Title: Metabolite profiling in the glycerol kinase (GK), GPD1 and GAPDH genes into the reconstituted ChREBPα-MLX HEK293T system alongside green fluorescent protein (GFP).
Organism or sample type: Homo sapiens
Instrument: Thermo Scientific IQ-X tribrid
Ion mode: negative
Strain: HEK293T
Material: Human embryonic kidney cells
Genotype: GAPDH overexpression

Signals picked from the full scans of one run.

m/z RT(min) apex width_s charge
233.030 10.86 3.9e4 8 -
88.004 10.86 2.7e4 281 -
404.131 10.86 2.4e4 6 -
89.020 10.86 2.0e4 11 -
145.014 10.89 4.1e4 8 -
272.992 10.89 2.1e4 10 -
390.115 10.89 1.9e4 8 -
132.030 10.92 2.6e4 10 -
175.036 10.92 2.4e4 6 -
482.038 10.92 1.3e4 8 -
388.944 10.94 5.5e4 10 -
125.024 10.94 3.4e4 235 -
581.909 10.94 2.7e4 11 1
544.455 10.94 1.6e4 8 -
442.017 10.97 8.4e4 10 1
532.967 10.97 5.2e4 8 2
559.938 10.97 5.2e4 13 1
272.472 10.97 3.3e4 10 -
74.994 10.97 2.4e4 16 -
96.960 10.97 2.0e4 16 -
551.945 10.97 1.9e4 10 2
603.973 10.97 1.8e4 10 1
463.986 10.97 1.7e4 10 -
96.977 11.05 2.6e4 22 -
362.084 11.05 2.1e4 6 -
112.986 11.08 1.4e5 8 -
102.020 11.08 8.7e4 63 1
201.135 11.08 2.9e4 11 1
178.051 11.08 1.7e4 364 -
210.992 11.08 1.2e4 8 -
116.928 11.10 9.4e4 35 -
272.883 11.10 5.4e4 26 -
195.906 11.10 3.8e4 34 1
192.911 11.10 1.4e4 18 -
180.840 11.13 1.3e4 18 -
208.934 11.15 6.6e4 30 -
235.953 11.15 1.4e4 26 -
116.900 11.15 1.4e4 35 -
112.986 11.18 1.4e5 86 -
165.019 11.18 7.2e4 37 -
210.931 11.18 2.9e4 30 -
176.843 11.18 2.2e4 18 -
239.140 11.18 1.8e4 37 -
178.843 11.18 1.7e4 18 -
286.912 11.18 1.5e4 29 -
116.959 11.21 1.8e5 60 -
96.977 11.21 3.2e4 10 -
232.924 11.21 2.0e4 32 -
236.861 11.21 1.6e4 32 -
99.009 11.21 1.5e4 41 -
171.077 11.21 1.4e4 349 -
126.031 11.23 5.6e4 59 -
87.045 11.23 2.2e4 258 -
101.024 11.26 1.3e5 85 -
94.983 11.26 2.3e4 22 -
94.993 11.31 6.4e4 38 -
209.009 11.31 1.9e4 8 -
112.937 11.34 1.1e5 6 -
121.029 11.34 7.6e4 256 1
71.014 11.34 2.0e4 251 -
132.868 11.37 2.5e4 13 -
97.029 11.37 2.4e4 253 -
115.040 11.40 3.1e4 281 -
134.865 11.40 2.0e4 11 -
172.958 11.42 1.0e5 32 -
96.977 11.42 3.0e4 21 -
154.947 11.42 2.7e4 29 -
220.887 11.42 2.1e4 32 -
84.009 11.42 1.9e4 254 -
138.941 11.42 1.4e4 35 -
96.972 11.42 1.2e4 22 -
74.025 11.48 2.0e5 254 -
131.082 11.50 2.1e5 8 1
102.020 11.50 8.8e4 16 -
224.165 11.50 1.3e4 27 -
98.967 11.53 1.3e5 137 -
473.038 11.53 4.2e4 8 1
170.997 11.53 2.5e4 35 -
236.015 11.53 2.2e4 6 -
204.034 11.53 2.1e4 10 -
129.019 11.56 1.8e4 8 -
128.527 11.61 1.4e5 6 -
701.068 11.61 1.8e4 9 1
216.051 11.63 1.7e5 9 1
76.970 11.63 1.4e5 11 -
110.025 11.63 1.2e5 11 1
679.087 11.63 1.2e5 8 1
146.046 11.63 1.1e5 9 1
641.131 11.63 1.0e5 6 1
358.018 11.63 9.6e4 13 1
172.061 11.63 6.7e4 9 1
284.041 11.63 6.3e4 9 1
663.113 11.63 6.2e4 9 1
173.009 11.63 5.7e4 9 -
342.044 11.63 5.7e4 11 1
137.533 11.63 4.4e4 8 -
419.987 11.63 3.9e4 9 1
80.015 11.63 2.9e4 9 -
150.522 11.63 2.8e4 6 -
75.513 11.63 2.7e4 9 -
